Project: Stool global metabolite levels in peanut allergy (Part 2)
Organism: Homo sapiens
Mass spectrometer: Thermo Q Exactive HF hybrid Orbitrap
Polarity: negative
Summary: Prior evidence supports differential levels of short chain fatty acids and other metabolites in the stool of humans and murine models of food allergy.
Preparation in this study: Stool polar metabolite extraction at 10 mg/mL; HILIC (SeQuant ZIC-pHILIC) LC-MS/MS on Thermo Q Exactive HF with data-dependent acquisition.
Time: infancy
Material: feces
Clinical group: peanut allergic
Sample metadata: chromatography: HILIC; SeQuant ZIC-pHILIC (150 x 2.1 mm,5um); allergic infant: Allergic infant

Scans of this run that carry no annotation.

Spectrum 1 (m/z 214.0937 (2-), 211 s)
# M/Z,RelativeIntensity
79.9564,18
96.9591,234
214.0940,999
331.2294,14
367.1600,7
383.1906,63

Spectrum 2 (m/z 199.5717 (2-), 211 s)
# M/Z,RelativeIntensity
79.9564,999
80.9557,38
81.9522,69
93.0335,26
96.9592,86
163.0759,179
164.0793,165
199.5713,455
318.1831,42
319.1877,359

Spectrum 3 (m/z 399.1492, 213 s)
# M/Z,RelativeIntensity
79.9564,495
80.9641,32
96.9592,135
135.0807,9
149.0600,9
150.0682,23
163.0760,67
243.0337,31
319.1929,25
399.1450,999

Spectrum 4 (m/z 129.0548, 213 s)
# M/Z,RelativeIntensity
54.1315,35
64.4200,38
76.3284,37
76.4502,38
83.4413,49
83.4966,41
86.3689,38
96.2335,42
121.7925,35
129.0550,999

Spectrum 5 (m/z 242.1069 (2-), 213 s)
# M/Z,RelativeIntensity
59.0128,8
79.9563,19
95.9513,5
96.9591,233
98.9550,8
191.0381,6
242.1074,999
343.1227,10
387.2539,19
425.2008,13

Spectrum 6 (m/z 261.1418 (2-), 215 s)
# M/Z,RelativeIntensity
59.0128,420
72.9921,187
75.0078,64
79.9564,56
87.0078,75
96.9592,128
103.0027,238
252.1370,529
261.1436,803
391.2862,999

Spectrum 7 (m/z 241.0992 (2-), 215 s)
# M/Z,RelativeIntensity
79.9564,83
80.9642,17
96.9592,722
127.0502,17
145.0612,127
233.1545,10
241.0990,999

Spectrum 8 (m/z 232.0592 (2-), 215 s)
# M/Z,RelativeIntensity
79.9563,67
96.9591,485
146.0814,5
232.0595,999

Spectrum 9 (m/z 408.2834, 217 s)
# M/Z,RelativeIntensity
69.0335,6
408.2843,999

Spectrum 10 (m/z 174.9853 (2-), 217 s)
# M/Z,RelativeIntensity
68.9947,634
112.9847,999

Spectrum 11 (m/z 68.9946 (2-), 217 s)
# M/Z,RelativeIntensity
68.9947,999

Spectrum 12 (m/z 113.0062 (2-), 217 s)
# M/Z,RelativeIntensity
68.9947,999
